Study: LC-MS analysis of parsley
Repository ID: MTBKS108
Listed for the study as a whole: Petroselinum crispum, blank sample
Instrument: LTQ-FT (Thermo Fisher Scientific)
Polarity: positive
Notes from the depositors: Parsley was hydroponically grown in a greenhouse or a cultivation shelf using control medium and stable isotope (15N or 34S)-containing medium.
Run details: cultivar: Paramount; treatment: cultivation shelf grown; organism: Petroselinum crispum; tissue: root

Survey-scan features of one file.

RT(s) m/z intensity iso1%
4538 253.0864 3.9e4 -
4541 956.3532 1.8e4 61
4546 499.3278 8.0e4 21
4546 343.2671 1.8e4 -
4549 627.2243 1.1e5 37
4549 661.3811 1.1e5 30
4549 355.2851 7.1e4 14
4549 382.1870 3.7e4 16
4549 701.3747 2.2e4 23
4549 517.3390 1.9e4 15
4551 387.1425 3.1e4 12
4551 402.3589 1.6e4 16
4567 457.1850 6.2e4 -
4567 220.1701 1.6e4 15
4569 462.1627 9.8e4 38
4569 473.1589 9.4e4 14
4569 671.2750 4.7e4 46
4569 896.3611 4.3e4 79
4569 417.1731 2.0e4 26
4569 474.6901 2.0e4 44
4569 874.4070 1.7e4 48
4569 499.2461 1.7e4 19
4571 815.3687 9.6e4 34
4571 679.2615 8.7e4 64
4571 519.2723 5.6e4 21
4571 891.3833 2.3e4 40
4571 907.3566 2.3e4 37
4571 440.2086 2.2e4 21
4571 888.3758 2.1e4 84
4571 505.2566 1.8e4 22
4571 851.3907 1.6e4 45
4576 1113.4565 1.0e5 62
4580 732.3050 5.4e4 30
4580 467.1719 2.3e4 20
4585 550.2598 8.3e4 18
4590 421.2343 3.5e4 16
4590 840.4133 1.6e4 40
4593 341.2516 2.4e4 -
4598 815.2724 3.9e4 44
4601 327.0088 1.8e4 -
4608 337.2495 1.7e4 11
4611 967.3407 1.1e5 44
4611 962.3847 1.0e5 43
4611 391.1397 8.2e4 15
4611 845.3061 3.7e4 31
4614 495.1637 1.1e5 22
4614 511.1380 8.1e4 19
4614 983.3149 6.5e4 44
4614 504.2248 1.6e4 18
4616 518.3253 1.1e5 22
4629 435.2497 5.2e4 17
4632 341.2513 2.5e4 -
4634 666.2707 2.2e4 19
4637 679.3916 2.7e4 21
4640 696.4183 3.8e4 25
4643 465.2606 2.4e4 18
4643 433.2342 1.7e4 19
4643 324.2077 1.5e4 -
4651 939.3248 1.9e4 42
4656 194.0940 1.6e4 9
4664 403.2234 4.0e4 17
4666 518.3253 3.9e4 19
4666 419.2185 2.2e4 18
4672 698.3498 2.2e4 27
4677 337.2746 4.8e4 22
4682 955.5865 8.1e4 38
4682 419.2558 3.9e4 13
4684 337.2749 7.4e4 14
4684 477.7508 1.5e4 47
4687 1104.5181 1.0e5 52
4689 489.1570 2.1e4 21
4689 836.5256 2.0e4 30
4692 306.2075 2.3e4 12
4694 644.2529 1.8e4 33
4702 440.2784 4.1e4 13
4702 435.2028 2.3e4 15
4709 341.2515 2.9e4 12
4715 327.2721 3.4e4 -
4720 840.4118 5.7e4 34
4725 389.2078 3.0e4 14
4730 419.2181 1.1e5 20
4730 420.2499 5.1e4 16
4730 193.1225 4.5e4 9
4730 441.1794 2.8e4 17
4730 330.2645 2.0e4 12
4730 425.2055 1.7e4 20
4733 295.2272 2.3e4 15
4733 419.2547 2.2e4 16
4735 655.3913 2.5e4 26
4735 672.4178 1.7e4 28
4755 358.3687 4.0e4 15
4766 955.5839 8.4e4 41
4766 1056.4733 7.3e4 48
4766 478.2811 4.4e4 31
4775 405.2393 2.6e4 16
4783 477.7494 2.0e4 44
4786 341.2514 3.0e4 -
4786 343.2670 2.6e4 13
4789 435.2498 4.3e4 17
4789 824.4168 4.1e4 34
4789 533.1815 2.6e4 23
4789 371.1132 1.7e4 17
4791 724.4700 2.7e4 39
4794 374.3635 2.7e4 16
4796 234.1856 2.2e4 12
4808 324.2077 1.6e4 -
4810 854.4277 5.7e4 38
4813 341.2513 3.2e4 -
4821 635.4429 5.4e4 29
4821 633.4275 1.5e4 29
4824 437.2651 7.9e4 20
4824 327.2324 1.8e4 -
4826 824.4177 2.5e4 39
4832 327.2325 2.8e4 17
4832 497.3121 2.5e4 15
4832 532.3494 1.9e4 19
4848 635.4431 8.9e4 35
4848 327.2719 4.2e4 -
4853 554.2074 2.7e4 16
4871 547.3040 1.7e4 51
4875 343.2396 2.1e4 16
4880 387.2297 1.7e4 16
4885 724.4722 2.4e4 36
4885 854.4309 1.9e4 36
4890 635.4439 4.1e4 29
4898 419.2185 9.4e4 18
4898 537.3342 1.8e4 20
4903 454.2938 6.6e4 13
4906 327.2720 5.0e4 -
4911 517.1868 1.1e5 27
4911 341.2515 4.0e4 -
4911 728.2729 1.9e4 31
4917 700.3650 5.9e4 29
4924 552.2273 4.2e4 20
4930 374.1788 9.2e4 18
4930 633.4276 3.1e4 29
4935 956.3512 2.8e4 47
4940 223.0967 3.5e4 -
4947 318.2065 2.1e4 22
4947 380.1892 2.0e4 -
4947 288.1232 2.0e4 12
4947 558.2125 1.8e4 31
4949 481.2587 7.8e4 24
4953 223.0953 3.0e4 -
4953 613.8109 1.6e4 -
4955 808.4208 2.5e4 38
4957 781.5517 5.3e4 -
4957 651.1561 2.4e4 -
4957 613.8315 1.9e4 -
4957 581.5255 1.7e4 -
4957 521.3532 1.6e4 -
4957 690.5575 1.5e4 -
4959 182.0576 2.3e4 -
4961 520.3505 1.0e5 28
4961 523.3819 2.5e4 25
4961 539.3771 2.1e4 36
4961 613.8226 1.8e4 -
4961 843.0917 1.7e4 -
4961 539.3141 1.6e4 43
4963 373.2420 4.9e4 20
4963 179.0705 2.7e4 12
4963 547.3001 2.6e4 54
4963 194.0940 2.5e4 12
4963 519.2098 1.8e4 -
4963 517.7163 1.8e4 -
4963 562.9495 1.7e4 -
4963 964.8179 1.6e4 -
4963 581.5134 1.6e4 -
4963 962.2387 1.6e4 -
4963 552.4388 1.5e4 -
4963 690.5451 1.5e4 -
4965 1039.6754 5.6e4 46
4965 234.1128 2.2e4 -
4967 782.5554 2.4e4 24
4967 373.2548 2.2e4 19
4967 838.4326 1.9e4 56
4967 208.0732 1.6e4 -
4967 613.8480 1.6e4 -
4968 179.0705 2.4e4 14
4970 461.2653 2.7e4 32
4970 451.2487 1.7e4 33
4972 433.2379 1.1e5 21
4974 598.3179 8.5e4 18
4976 241.1589 5.6e4 -
4976 824.4169 2.8e4 39
4976 625.2078 2.0e4 37
4978 245.1539 2.0e4 -
4985 245.1540 3.2e4 13
4987 537.3335 3.3e4 25
4987 243.1746 3.2e4 -
4992 403.2100 2.4e4 17
4992 419.1841 1.9e4 21
4994 398.2544 8.3e4 14
4994 412.2702 3.6e4 13
4997 344.2225 8.4e4 15
4997 303.1959 6.5e4 13
4997 243.1747 6.1e4 12
4999 284.2014 3.7e4 14
4999 326.2120 3.6e4 14
5002 939.3251 1.1e5 54
5002 359.2337 2.3e4 16
5004 380.1898 3.0e4 13
5009 907.5818 5.9e4 31
5016 503.1713 7.7e4 23
5019 341.2513 3.8e4 14
5019 181.1338 1.8e4 -
5024 421.2706 2.9e4 16
5027 181.1338 2.4e4 7
5045 343.2276 3.4e4 15
5059 480.3098 4.6e4 14
5064 625.2086 8.1e4 34
5077 578.3597 9.7e4 28
5079 341.2512 2.4e4 14
5082 191.1069 1.7e4 -
5082 520.3410 1.6e4 -
5089 191.1070 2.6e4 10
5096 645.4384 4.2e4 35
5099 363.2651 3.5e4 16
5101 342.2311 1.8e4 -
5106 712.4316 6.9e4 88
5106 685.4465 6.4e4 47
5106 1046.6792 3.8e4 140
5106 826.4011 2.0e4 57
5106 875.5626 1.8e4 110
5109 343.2318 9.8e4 27
5109 883.5486 8.0e4 101
5109 707.4538 6.3e4 38
5109 723.4276 3.7e4 45
5109 701.4669 3.3e4 34
5109 541.3151 2.5e4 73
5109 655.5258 1.6e4 42
5111 359.2338 5.8e4 -
5113 685.4967 1.8e4 -
5119 417.2394 4.1e4 19
5122 549.3329 1.1e5 28
5124 245.1903 1.6e4 -
5133 489.3728 7.5e4 27
5133 207.1017 5.4e4 8
5133 286.2167 3.6e4 14
5133 301.1071 2.9e4 -
5133 176.0833 2.6e4 12
5133 245.1902 1.9e4 13
5133 395.2583 1.7e4 18
5135 377.1961 2.4e4 17
5135 394.2227 2.3e4 23
5137 233.0446 4.6e4 -
5140 480.3084 8.2e4 -
5140 534.3638 6.1e4 22
5140 433.2738 5.8e4 24
5140 499.3268 2.4e4 23
5142 533.3261 6.6e4 25
5142 551.3371 2.3e4 28
5142 355.2845 1.6e4 21
5148 234.0479 4.5e4 -
5151 332.1493 2.2e4 -
5153 513.2484 4.1e4 27
5155 498.6300 4.3e4 54
5155 339.0631 2.6e4 16
5155 232.0368 2.2e4 -
5157 618.2330 6.3e4 26
5157 620.1804 4.5e4 70
5157 770.2294 2.8e4 92
5157 824.4150 2.3e4 45
5157 627.3713 2.1e4 32
5157 613.3921 1.9e4 34
5160 385.1760 1.9e4 27
5160 563.2280 1.9e4 29
5162 483.0619 1.7e4 22
5173 419.2070 3.8e4 17
5178 496.3405 8.0e4 22
5184 755.5363 2.1e4 -
5184 471.2473 2.1e4 15
5186 327.2717 6.4e4 15
5186 417.2394 2.0e4 14
5189 203.0341 2.4e4 -
5192 341.2514 2.0e4 -
5194 449.2293 1.8e4 -
5199 1040.4758 9.5e4 43
5199 447.2540 2.2e4 -
5203 545.3646 7.1e4 29
5203 560.1613 7.0e4 58
5203 568.1473 4.8e4 76
5203 453.6152 4.6e4 50
5205 787.5328 8.8e4 54
5207 805.5449 2.0e4 -
5207 567.6489 2.0e4 -
5207 594.2027 1.7e4 -
5209 695.2079 3.0e4 79
5209 501.3020 2.8e4 -
5209 604.4788 2.1e4 -
5209 832.6680 1.9e4 57
5211 745.4897 5.9e4 -
5211 526.1341 4.4e4 -
5211 271.1004 3.6e4 -
5211 445.6294 1.9e4 -
5211 849.8933 1.6e4 -
5211 599.4066 1.5e4 -
5212 768.5062 5.9e4 68
5212 599.3715 5.6e4 -
5212 728.5369 4.4e4 -
5212 1104.8453 3.0e4 -
5212 789.1896 2.8e4 -
5212 632.4138 2.8e4 -
5212 271.0894 2.6e4 -
5212 409.2176 2.5e4 -
5212 472.2733 2.4e4 -
5212 1024.7371 2.4e4 -
5212 971.6304 2.3e4 -
5212 920.7132 2.1e4 -
5212 541.1883 1.9e4 -
5214 244.0611 9.8e4 -
5214 1022.7301 9.2e4 -
5214 480.3813 3.6e4 -
5214 405.2442 1.8e4 -
5214 743.4713 1.8e4 -
5214 998.6079 1.6e4 -
5216 445.2547 3.0e4 -
5216 760.5081 2.3e4 -
5216 380.2389 1.7e4 -
5216 841.1206 1.7e4 -
5216 525.3521 1.6e4 -
5217 804.5613 1.0e5 -
5217 895.6453 9.8e4 -
5217 690.5008 9.8e4 -
5217 932.6715 8.4e4 19
5217 581.5350 7.7e4 -
5217 546.3879 7.5e4 -
5217 748.5334 7.2e4 -
5217 526.1522 7.1e4 -
5217 1004.7212 7.0e4 78
5217 690.5720 6.7e4 -
5217 649.9484 6.6e4 -
5217 809.5667 6.3e4 -
5217 427.1923 6.3e4 -
5217 1120.6020 6.2e4 -
5217 967.4132 6.0e4 -
5217 959.6713 5.4e4 -
5217 630.4061 4.8e4 -
5217 729.4887 4.7e4 -
5217 1122.3499 4.4e4 -
5217 399.2529 4.2e4 -
5217 526.3559 4.2e4 -
5217 513.2663 4.2e4 -
5217 710.4754 4.2e4 -
5217 611.3919 4.0e4 -
5217 430.3204 4.0e4 -
5217 687.4240 3.9e4 -
5217 244.1785 3.4e4 -
5217 746.4929 3.3e4 -
5217 600.3733 3.0e4 -
5217 615.7899 3.0e4 -
5217 727.5507 2.7e4 57
5217 900.6009 2.7e4 84
5217 798.5393 2.6e4 -
5217 1252.8847 2.6e4 84
5217 581.3679 2.6e4 -
5217 970.7241 2.6e4 -
5217 512.2976 2.4e4 -
5217 786.5099 2.4e4 66
5217 482.0999 2.4e4 -
5217 1454.0249 2.3e4 -
5217 587.4242 2.3e4 -
5217 450.5039 2.2e4 -
5217 284.2056 2.1e4 -
5217 727.4388 2.0e4 -
5217 1118.8592 1.9e4 -
5217 454.1176 1.8e4 -
5217 1010.6464 1.8e4 -
5217 559.8836 1.7e4 -
5217 914.6362 1.6e4 -
5219 954.6835 1.1e5 50
5219 785.5344 1.0e5 -
5219 1193.8453 9.7e4 76
5219 1023.7342 7.6e4 -
5219 709.4754 7.3e4 53
5219 613.8121 6.4e4 -
5219 581.5067 5.9e4 -
5219 516.9717 5.7e4 -
5219 526.1273 5.1e4 -
5219 560.3196 4.8e4 -
5219 1005.7024 4.7e4 76
5219 495.2553 4.5e4 -
5219 563.8323 3.9e4 -
5219 745.4665 3.8e4 47
5219 488.3545 3.7e4 -
5219 841.5159 3.5e4 -
5219 933.6595 3.5e4 60
5219 997.6059 3.0e4 -
5219 331.2068 2.8e4 -
5219 737.4255 2.8e4 61
5219 360.2184 2.8e4 -
5219 592.3899 2.7e4 -
5219 441.9509 2.7e4 -
5219 480.4900 2.5e4 -
5219 359.2383 2.4e4 -
5219 481.7770 2.3e4 -
5219 596.3919 2.3e4 -
5219 674.4801 2.3e4 -
5219 380.9917 2.2e4 -
5219 561.3761 2.2e4 -
